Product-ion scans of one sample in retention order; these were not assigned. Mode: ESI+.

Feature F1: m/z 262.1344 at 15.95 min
59.066 42 / 59.073 42 / 74.097 42 / 105.036 42 / 113.059 42 / 118.972 42 / 136.996 42 / 157.944 42 /
166.018 42 / 174.108 42 / 176.076 42 / 177.009 42 / 177.019 85 / 186.103 42 / 187.105 42 / 195.132 42 /
202.087 42 / 202.984 42 / 204.165 42 / 245.215 42 / 262.131 693 / 262.135 999

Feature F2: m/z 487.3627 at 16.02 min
429.259 196 / 429.267 353 / 429.279 255 / 487.356 999

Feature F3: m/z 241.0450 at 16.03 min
139.997 331 / 163.994 238 / 181.017 476 / 181.020 999 / 181.032 331 / 181.976 145 / 181.980 238 / 182.987 331 /
182.993 238 / 241.044 859

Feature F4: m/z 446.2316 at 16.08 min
59.068 92 / 302.141 38 / 303.154 38 / 342.018 54 / 429.366 38 / 430.063 38 / 446.225 646 / 446.231 999 /
446.237 739

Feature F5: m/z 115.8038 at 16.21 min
72.084 58 / 74.098 999

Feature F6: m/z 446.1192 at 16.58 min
59.062 999 / 59.067 487 / 342.010 487 / 405.245 487 / 430.080 487 / 446.126 755

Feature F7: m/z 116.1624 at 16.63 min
72.084 55 / 74.098 999

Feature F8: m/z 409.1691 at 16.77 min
59.066 49 / 130.158 98 / 351.170 152 / 409.163 749 / 409.172 999

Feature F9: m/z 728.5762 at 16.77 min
149.029 39 / 711.545 78 / 728.572 640 / 728.583 999

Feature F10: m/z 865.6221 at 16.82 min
865.401 140 / 865.488 187 / 865.505 140 / 865.584 243 / 865.592 430 / 865.600 430 / 865.613 999 / 865.621 812 /
865.629 616 / 865.646 523 / 865.654 383 / 865.667 243 / 865.733 243 / 865.792 187 / 865.812 187 / 865.821 187 /
866.087 187

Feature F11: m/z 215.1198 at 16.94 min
59.063 455 / 156.946 366 / 156.951 366 / 173.087 178 / 173.128 178 / 215.119 277 / 215.123 999

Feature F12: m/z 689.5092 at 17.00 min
689.189 78 / 689.241 78 / 689.278 78 / 689.316 117 / 689.338 117 / 689.412 117 / 689.445 156 / 689.468 242 /
689.494 281 / 689.508 999 / 689.520 601 / 689.534 437 / 689.546 156 / 689.557 156 / 689.568 117 / 689.601 117 /
689.642 78 / 689.920 78 / 689.995 117

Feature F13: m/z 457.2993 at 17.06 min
59.062 98 / 59.067 98 / 301.131 98 / 399.244 98 / 423.247 98 / 440.268 147 / 457.301 999

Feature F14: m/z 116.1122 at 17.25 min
72.082 47 / 74.098 999

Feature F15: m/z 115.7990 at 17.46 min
72.082 48 / 74.098 999

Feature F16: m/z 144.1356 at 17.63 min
59.066 61 / 60.048 221 / 102.088 221 / 102.091 251 / 144.133 472 / 144.136 999

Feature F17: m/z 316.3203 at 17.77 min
256.102 117 / 256.957 78 / 256.975 78 / 257.243 78 / 258.175 78 / 267.255 78 / 272.008 156 / 299.251 78 /
299.285 398 / 299.295 515 / 316.318 999 / 316.323 515

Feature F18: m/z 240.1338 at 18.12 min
84.079 54 / 127.084 223 / 195.118 109 / 240.133 445 / 240.137 999

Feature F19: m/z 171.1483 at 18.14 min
55.059 32 / 89.071 98 / 171.145 611 / 171.148 999

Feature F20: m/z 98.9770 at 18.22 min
54.983 42 / 54.990 171 / 54.998 42 / 55.003 42 / 57.049 42 / 58.034 42 / 58.067 171 / 58.074 171 /
82.053 88 / 98.974 656 / 98.979 999

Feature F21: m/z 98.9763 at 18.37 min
54.987 129 / 55.003 51 / 58.065 155 / 58.072 51 / 80.970 51 / 80.979 53 / 98.974 999 / 98.977 811

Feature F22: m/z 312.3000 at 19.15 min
245.218 392 / 263.228 803 / 263.235 999 / 271.268 196 / 280.240 196 / 280.275 196 / 295.084 196 / 295.142 196 /
295.242 196 / 295.261 803 / 295.268 607

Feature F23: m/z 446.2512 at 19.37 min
59.068 322 / 342.010 226 / 411.235 226 / 430.084 226 / 430.093 548 / 446.249 999 / 446.255 644

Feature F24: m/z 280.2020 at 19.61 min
149.020 987 / 149.027 910 / 150.024 910 / 150.029 674 / 205.087 318 / 206.081 279 / 206.085 476 / 206.091 999

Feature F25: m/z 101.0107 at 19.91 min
54.994 122 / 59.063 999 / 59.069 487 / 60.051 122 / 82.995 244 / 83.003 244 / 83.012 122 / 83.056 122 /
83.087 244 / 101.007 366

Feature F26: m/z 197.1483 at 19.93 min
85.087 164 / 113.036 508 / 123.119 164 / 125.073 164 / 136.933 164 / 152.924 508 / 155.081 999 / 197.148 508

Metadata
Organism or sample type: Homo sapiens
Preparation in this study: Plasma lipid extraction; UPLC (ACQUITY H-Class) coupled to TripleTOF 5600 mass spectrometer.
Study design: Plasma lipidomics of women with cervical intraepithelial neoplasia grades 1 and 2/3, cervical cancer, and healthy controls. The study asks how plasma lipids change along progression from normal to precancer to cancer.
Clinical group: healthy control
Material: plasma
Project: Comparable plasma lipid changes in patients with high-grade cervical intraepithelial neoplasia and patients with cervical cancer
Accession: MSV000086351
